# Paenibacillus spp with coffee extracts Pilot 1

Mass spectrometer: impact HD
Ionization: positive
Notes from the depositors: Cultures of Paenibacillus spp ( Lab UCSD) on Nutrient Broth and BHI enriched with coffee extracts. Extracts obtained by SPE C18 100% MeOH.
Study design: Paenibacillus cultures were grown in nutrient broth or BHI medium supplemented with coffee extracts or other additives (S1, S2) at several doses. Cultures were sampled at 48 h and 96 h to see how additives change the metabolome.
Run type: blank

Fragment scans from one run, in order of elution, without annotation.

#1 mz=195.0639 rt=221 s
x:70.0222, h:2.5;
x:83.0201, h:6.5;
x:98.0227, h:2.3;
x:109.0040, h:5.5;
x:110.0360, h:27.9;
x:111.0212, h:2.3;
x:123.0095, h:17.2;
x:138.0352, h:100.0;
x:139.0379, h:4.1;
x:154.0439, h:2.4;
x:195.0640, h:21.9

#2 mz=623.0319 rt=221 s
x:289.9278, h:8.1;
x:331.9419, h:12.4;
x:351.9490, h:9.1;
x:393.9621, h:22.7;
x:413.9695, h:13.8;
x:415.9648, h:14.4;
x:455.9811, h:18.8;
x:457.9763, h:6.9;
x:475.9884, h:22.6;
x:477.9842, h:37.6;
x:540.0034, h:100.0;
x:541.0056, h:8.4;
x:558.0145, h:31.5;
x:623.0309, h:80.1

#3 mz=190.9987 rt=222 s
x:69.0014, h:4.2;
x:83.0204, h:19.0;
x:109.0050, h:6.5;
x:110.0359, h:42.0;
x:116.9503, h:4.0;
x:123.0103, h:18.4;
x:130.9674, h:4.6;
x:138.0360, h:100.0;
x:148.9809, h:4.5;
x:166.9947, h:3.5

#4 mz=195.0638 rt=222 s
x:69.0018, h:2.7;
x:83.0201, h:8.2;
x:109.0041, h:3.1;
x:110.0362, h:27.0;
x:111.0201, h:2.2;
x:123.0097, h:17.4;
x:138.0354, h:100.0;
x:139.0380, h:3.7;
x:154.0447, h:2.6;
x:195.0637, h:26.1

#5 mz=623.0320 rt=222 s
x:289.9274, h:8.4;
x:331.9420, h:12.0;
x:351.9483, h:8.9;
x:393.9623, h:24.4;
x:413.9688, h:14.7;
x:415.9644, h:15.1;
x:455.9819, h:19.2;
x:457.9781, h:6.2;
x:475.9890, h:22.0;
x:477.9838, h:36.8;
x:540.0035, h:100.0;
x:541.0069, h:8.2;
x:558.0148, h:31.4;
x:623.0311, h:77.9

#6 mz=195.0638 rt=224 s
x:70.0221, h:2.3;
x:83.0199, h:7.7;
x:109.0039, h:5.2;
x:110.0360, h:27.1;
x:123.0095, h:19.1;
x:138.0352, h:100.0;
x:139.0381, h:4.4;
x:154.0452, h:3.2;
x:195.0636, h:26.0

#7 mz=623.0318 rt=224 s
x:289.9284, h:8.2;
x:331.9405, h:14.5;
x:351.9493, h:9.1;
x:393.9618, h:23.9;
x:413.9682, h:16.2;
x:415.9642, h:13.5;
x:455.9809, h:22.1;
x:457.9776, h:7.1;
x:475.9876, h:22.8;
x:477.9844, h:41.6;
x:540.0035, h:100.0;
x:541.0054, h:10.6;
x:558.0139, h:36.6;
x:623.0315, h:85.2

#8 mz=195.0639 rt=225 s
x:69.0015, h:2.4;
x:83.0202, h:8.9;
x:109.0040, h:4.6;
x:110.0360, h:25.2;
x:123.0094, h:18.4;
x:138.0352, h:100.0;
x:139.0378, h:3.2;
x:154.0446, h:2.7;
x:195.0637, h:24.9

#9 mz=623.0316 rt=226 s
x:289.9285, h:8.1;
x:331.9415, h:12.1;
x:351.9492, h:9.3;
x:393.9618, h:24.1;
x:413.9684, h:16.8;
x:415.9641, h:14.6;
x:455.9810, h:20.2;
x:457.9766, h:7.0;
x:475.9887, h:21.0;
x:477.9847, h:39.5;
x:540.0031, h:100.0;
x:541.0049, h:9.4;
x:558.0148, h:33.5;
x:623.0310, h:83.4

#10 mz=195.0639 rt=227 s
x:69.0015, h:3.1;
x:83.0205, h:8.6;
x:109.0040, h:4.6;
x:110.0362, h:27.0;
x:111.0203, h:2.1;
x:123.0094, h:15.0;
x:138.0352, h:100.0;
x:139.0374, h:5.0;
x:154.0446, h:2.4;
x:195.0636, h:23.8

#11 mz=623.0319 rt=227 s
x:289.9290, h:7.0;
x:331.9421, h:11.4;
x:351.9490, h:8.8;
x:393.9615, h:23.0;
x:413.9684, h:14.4;
x:415.9649, h:14.7;
x:455.9814, h:20.0;
x:457.9758, h:6.4;
x:475.9885, h:21.5;
x:477.9844, h:37.2;
x:540.0031, h:100.0;
x:541.0061, h:10.4;
x:558.0141, h:32.2;
x:623.0309, h:81.4

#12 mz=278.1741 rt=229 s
x:91.0158, h:45.4;
x:105.0339, h:53.9;
x:117.0358, h:62.3;
x:155.0570, h:38.3;
x:178.0516, h:31.6;
x:179.0593, h:40.0;
x:191.0612, h:100.0;
x:192.0670, h:26.0;
x:203.0627, h:31.9;
x:204.0698, h:33.4;
x:205.0779, h:49.7;
x:218.0872, h:68.6;
x:233.1123, h:62.1;
x:278.1739, h:25.8

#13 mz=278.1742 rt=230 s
x:91.0157, h:51.9;
x:105.0338, h:61.7;
x:117.0358, h:65.0;
x:129.0376, h:27.7;
x:155.0569, h:37.0;
x:178.0521, h:31.3;
x:179.0594, h:41.2;
x:191.0613, h:100.0;
x:192.0669, h:26.9;
x:203.0626, h:39.1;
x:204.0697, h:35.4;
x:205.0780, h:55.6;
x:218.0873, h:75.1;
x:233.1121, h:64.8

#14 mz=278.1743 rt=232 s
x:91.0158, h:48.8;
x:105.0338, h:55.6;
x:117.0359, h:61.1;
x:129.0374, h:25.5;
x:155.0570, h:40.7;
x:178.0518, h:29.3;
x:179.0594, h:38.2;
x:191.0613, h:100.0;
x:192.0668, h:27.6;
x:203.0624, h:33.2;
x:204.0696, h:34.8;
x:205.0780, h:53.0;
x:218.0873, h:69.6;
x:233.1121, h:57.0

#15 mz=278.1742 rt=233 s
x:91.0156, h:50.2;
x:105.0338, h:60.2;
x:117.0357, h:62.8;
x:129.0375, h:23.8;
x:155.0567, h:38.4;
x:178.0517, h:27.7;
x:179.0594, h:31.3;
x:191.0610, h:100.0;
x:203.0626, h:34.8;
x:204.0697, h:34.5;
x:205.0783, h:51.0;
x:218.0872, h:71.9;
x:233.1121, h:57.9;
x:278.1738, h:26.3

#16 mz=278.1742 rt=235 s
x:91.0157, h:49.2;
x:105.0339, h:47.9;
x:117.0361, h:57.1;
x:155.0567, h:38.9;
x:178.0519, h:30.7;
x:179.0593, h:39.0;
x:191.0614, h:100.0;
x:192.0677, h:24.6;
x:203.0634, h:30.6;
x:204.0697, h:34.4;
x:205.0779, h:50.9;
x:218.0872, h:59.0;
x:233.1128, h:52.1;
x:278.1735, h:24.4

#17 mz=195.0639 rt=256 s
x:83.0203, h:6.7;
x:98.0233, h:2.0;
x:109.0041, h:5.6;
x:110.0363, h:27.9;
x:123.0097, h:16.0;
x:138.0353, h:100.0;
x:139.0375, h:3.2;
x:154.0454, h:2.5;
x:195.0639, h:22.8

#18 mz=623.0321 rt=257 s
x:289.9286, h:7.3;
x:331.9415, h:14.8;
x:351.9483, h:8.6;
x:393.9617, h:24.2;
x:413.9687, h:14.1;
x:415.9651, h:13.3;
x:455.9821, h:19.2;
x:457.9777, h:6.4;
x:475.9886, h:24.4;
x:477.9843, h:39.9;
x:540.0035, h:100.0;
x:541.0058, h:8.2;
x:558.0145, h:32.5;
x:623.0309, h:78.0

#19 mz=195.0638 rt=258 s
x:69.0013, h:2.1;
x:83.0203, h:9.0;
x:98.0237, h:2.1;
x:109.0041, h:5.0;
x:110.0360, h:24.8;
x:123.0094, h:18.0;
x:138.0352, h:100.0;
x:139.0377, h:4.0;
x:195.0636, h:26.5

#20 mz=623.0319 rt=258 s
x:289.9269, h:7.3;
x:331.9423, h:11.0;
x:351.9489, h:10.0;
x:393.9620, h:24.8;
x:413.9695, h:15.0;
x:415.9639, h:14.6;
x:455.9809, h:21.1;
x:457.9777, h:6.5;
x:475.9878, h:23.7;
x:477.9840, h:38.5;
x:540.0031, h:100.0;
x:541.0071, h:10.9;
x:558.0147, h:35.1;
x:623.0315, h:90.1

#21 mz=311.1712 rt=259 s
x:98.9377, h:11.0;
x:111.0083, h:9.2;
x:116.9551, h:4.8;
x:130.9694, h:3.5;
x:135.0116, h:3.5;
x:153.0251, h:20.5;
x:163.0845, h:5.7;
x:165.0661, h:3.2;
x:181.0234, h:5.8;
x:181.0944, h:8.9;
x:191.0823, h:15.4;
x:209.0947, h:100.0;
x:210.0977, h:5.5;
x:237.0926, h:18.3

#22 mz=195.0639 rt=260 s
x:83.0202, h:7.2;
x:109.0040, h:4.6;
x:110.0359, h:28.1;
x:123.0096, h:16.1;
x:138.0352, h:100.0;
x:139.0372, h:4.0;
x:195.0633, h:20.4

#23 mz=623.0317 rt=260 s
x:289.9287, h:7.8;
x:331.9422, h:14.7;
x:351.9490, h:9.0;
x:393.9620, h:23.9;
x:413.9691, h:15.7;
x:415.9652, h:15.6;
x:455.9813, h:19.6;
x:457.9781, h:6.7;
x:475.9877, h:21.8;
x:477.9845, h:40.3;
x:540.0035, h:100.0;
x:541.0060, h:9.6;
x:558.0154, h:34.6;
x:623.0309, h:82.8

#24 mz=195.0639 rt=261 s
x:69.0019, h:2.1;
x:83.0201, h:8.2;
x:109.0046, h:4.6;
x:110.0360, h:27.6;
x:111.0214, h:2.3;
x:123.0097, h:14.1;
x:138.0354, h:100.0;
x:139.0379, h:5.1;
x:154.0446, h:2.1;
x:195.0637, h:24.1

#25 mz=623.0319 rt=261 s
x:289.9275, h:7.1;
x:331.9412, h:14.2;
x:351.9499, h:9.3;
x:393.9615, h:25.3;
x:413.9688, h:16.3;
x:415.9648, h:15.5;
x:455.9821, h:22.8;
x:457.9777, h:8.1;
x:475.9883, h:24.4;
x:477.9846, h:42.4;
x:540.0032, h:100.0;
x:541.0072, h:11.4;
x:558.0145, h:36.7;
x:623.0319, h:85.6

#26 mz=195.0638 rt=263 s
x:83.0202, h:6.7;
x:109.0038, h:3.7;
x:110.0362, h:23.2;
x:123.0096, h:18.1;
x:138.0351, h:100.0;
x:139.0385, h:4.1;
x:154.0443, h:2.5;
x:195.0639, h:25.2

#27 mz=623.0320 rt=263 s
x:289.9287, h:8.2;
x:331.9417, h:13.4;
x:351.9488, h:10.0;
x:393.9625, h:25.6;
x:413.9686, h:15.2;
x:415.9655, h:13.8;
x:455.9818, h:22.2;
x:457.9769, h:6.9;
x:475.9884, h:24.9;
x:477.9840, h:40.9;
x:540.0034, h:100.0;
x:541.0068, h:10.5;
x:558.0139, h:35.3;
x:623.0311, h:81.0

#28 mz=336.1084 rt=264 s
x:98.9369, h:6.3;
x:116.9521, h:2.6;
x:152.9787, h:1.9;
x:176.9093, h:2.1;
x:195.0696, h:1.6;
x:216.9270, h:1.5;
x:234.9421, h:1.5;
x:252.9547, h:1.7;
x:256.9476, h:1.6;
x:274.9601, h:1.6;
x:292.9688, h:4.8;
x:308.0764, h:8.0;
x:309.0776, h:1.4;
x:336.1083, h:100.0

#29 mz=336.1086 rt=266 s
x:84.0414, h:2.4;
x:98.9380, h:15.3;
x:104.9572, h:3.4;
x:110.0381, h:4.3;
x:116.9502, h:5.4;
x:129.0688, h:4.4;
x:256.9468, h:3.0;
x:274.9588, h:6.6;
x:292.9681, h:6.6;
x:308.0747, h:14.4;
x:331.1087, h:2.5;
x:336.1081, h:100.0

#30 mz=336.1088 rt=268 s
x:70.0219, h:4.3;
x:84.0398, h:4.6;
x:98.9380, h:14.4;
x:110.0355, h:8.5;
x:116.9519, h:9.7;
x:216.9273, h:7.6;
x:256.9439, h:6.8;
x:308.0770, h:12.8;
x:331.1034, h:5.3;
x:336.1091, h:100.0
